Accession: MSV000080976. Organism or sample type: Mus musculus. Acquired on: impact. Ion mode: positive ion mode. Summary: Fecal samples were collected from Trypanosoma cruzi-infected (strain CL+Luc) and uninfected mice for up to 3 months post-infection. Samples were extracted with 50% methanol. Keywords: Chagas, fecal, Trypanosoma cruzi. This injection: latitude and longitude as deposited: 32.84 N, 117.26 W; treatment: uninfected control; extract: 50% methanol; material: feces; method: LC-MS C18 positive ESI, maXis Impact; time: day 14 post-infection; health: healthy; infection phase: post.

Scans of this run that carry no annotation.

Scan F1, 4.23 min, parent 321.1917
m/z (Th), Height [%]
81.077, 5
83.090, 19
108.086, 80
119.091, 8
121.106, 5
126.095, 28
131.089, 9
133.106, 8
134.065, 10
134.101, 7
135.082, 6
136.080, 69
137.083, 12
145.107, 7
147.121, 6
148.080, 36
149.087, 5
150.096, 100
151.099, 11
159.119, 5
164.074, 5
166.090, 20
168.106, 76
175.116, 5
176.074, 6
178.091, 46
179.091, 5
188.038, 9
194.084, 26
196.100, 26
197.102, 6
233.169, 9
261.161, 9
275.183, 9
301.184, 6
303.174, 5

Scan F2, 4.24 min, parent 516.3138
m/z (Th), Height [%]
86.102, 8
120.085, 8
121.105, 6
126.026, 100
133.106, 7
135.121, 8
147.121, 12
159.121, 25
161.137, 20
171.121, 6
173.136, 8
175.151, 7
177.132, 7
185.136, 8
187.151, 7
189.131, 7
199.151, 14
208.068, 18
209.137, 7
211.151, 6
213.167, 15
227.184, 7
229.160, 16
230.161, 9
300.130, 7
309.261, 8
319.246, 16
337.255, 53
338.258, 19
355.267, 23
356.269, 6
437.305, 7
462.270, 51
463.273, 17
480.282, 22
481.283, 7

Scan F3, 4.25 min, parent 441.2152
m/z (Th), Height [%]
117.038, 5
145.033, 32
146.037, 3
177.058, 100
178.062, 10
265.158, 11

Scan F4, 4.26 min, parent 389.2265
m/z (Th), Height [%]
81.075, 4
95.055, 5
104.075, 7
120.088, 7
121.106, 4
123.120, 6
130.069, 10
131.091, 6
135.084, 4
135.122, 5
137.062, 5
137.101, 4
147.119, 5
157.105, 4
159.118, 6
161.065, 16
202.035, 5
203.079, 4
214.036, 4
221.061, 7
242.032, 9
244.047, 7
253.086, 9
254.096, 5
259.157, 5
260.044, 9
267.103, 7
282.088, 4
285.115, 20
286.121, 4
309.111, 4
311.095, 4
317.197, 100
318.198, 12
319.199, 4
331.211, 20

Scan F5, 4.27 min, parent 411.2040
m/z (Th), Height [%]
117.037, 6
119.053, 5
145.033, 38
146.036, 4
147.048, 47
148.053, 3
149.064, 5
177.058, 100
178.062, 11
218.121, 4
235.147, 9
265.158, 6

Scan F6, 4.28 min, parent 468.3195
m/z (Th), Height [%]
86.102, 6
109.106, 4
110.076, 41
111.078, 3
120.084, 3
156.081, 100
157.083, 7
157.138, 4
199.186, 3
217.137, 4
244.170, 4
245.132, 3
342.163, 3
422.303, 12
423.305, 3
466.295, 8

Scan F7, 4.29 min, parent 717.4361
m/z (Th), Height [%]
70.071, 5
86.102, 9
120.085, 17
132.107, 5
137.063, 5
159.096, 7
166.092, 4
177.059, 4
185.169, 25
201.131, 4
209.092, 4
211.150, 4
213.164, 42
214.169, 7
227.177, 5
229.158, 100
230.161, 19
233.169, 4
249.126, 8
261.161, 5
263.140, 11
277.122, 22
279.174, 7
303.177, 5
337.253, 5
340.191, 6
358.200, 5
360.231, 23
376.188, 5
461.277, 7
462.264, 7
489.270, 29
490.281, 10
505.266, 5
714.399, 5
715.373, 5

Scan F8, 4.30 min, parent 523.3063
m/z (Th), Height [%]
70.071, 15
86.101, 8
120.085, 36
121.088, 3
166.090, 5
183.153, 4
233.169, 16
263.142, 100
264.146, 17

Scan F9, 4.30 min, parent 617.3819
m/z (Th), Height [%]
70.071, 5
86.101, 7
196.148, 9
197.132, 19
211.148, 3
214.159, 69
215.161, 8
224.143, 16
225.127, 6
242.153, 68
243.157, 10
263.142, 100
264.145, 16
337.227, 13
338.212, 8
355.237, 44
356.239, 9
376.225, 13
377.228, 3
540.007, 6
599.357, 5

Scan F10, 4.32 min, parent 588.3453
m/z (Th), Height [%]
70.070, 5
86.102, 28
110.076, 8
116.075, 10
120.085, 41
136.080, 4
137.064, 13
157.101, 5
167.074, 5
169.138, 6
175.123, 6
186.080, 6
199.111, 9
199.184, 31
214.076, 7
217.140, 12
227.106, 14
227.179, 14
229.086, 8
229.159, 37
245.135, 9
263.142, 17
297.147, 41
298.150, 5
299.162, 9
309.147, 7
325.141, 11
327.156, 7
328.164, 8
343.168, 100
344.174, 63
345.178, 6
466.235, 7
467.242, 17
468.251, 12
503.781, 4

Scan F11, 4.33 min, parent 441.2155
m/z (Th), Height [%]
117.038, 4
145.033, 31
146.036, 3
149.064, 4
177.058, 100
178.062, 10
265.158, 9

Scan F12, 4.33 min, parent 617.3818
m/z (Th), Height [%]
70.070, 6
86.102, 10
120.085, 4
167.074, 3
169.137, 4
196.148, 14
197.132, 22
211.148, 4
214.158, 79
215.162, 9
224.142, 18
225.127, 8
242.153, 66
243.155, 10
263.142, 100
264.145, 17
292.207, 4
337.225, 12
338.211, 9
355.236, 46
356.239, 9
357.146, 4
373.178, 53
374.181, 5
376.227, 12
421.237, 4
464.219, 19
465.226, 17
466.233, 5
477.989, 6
496.247, 11
497.250, 6
520.271, 3
540.006, 13
558.017, 5
589.303, 12
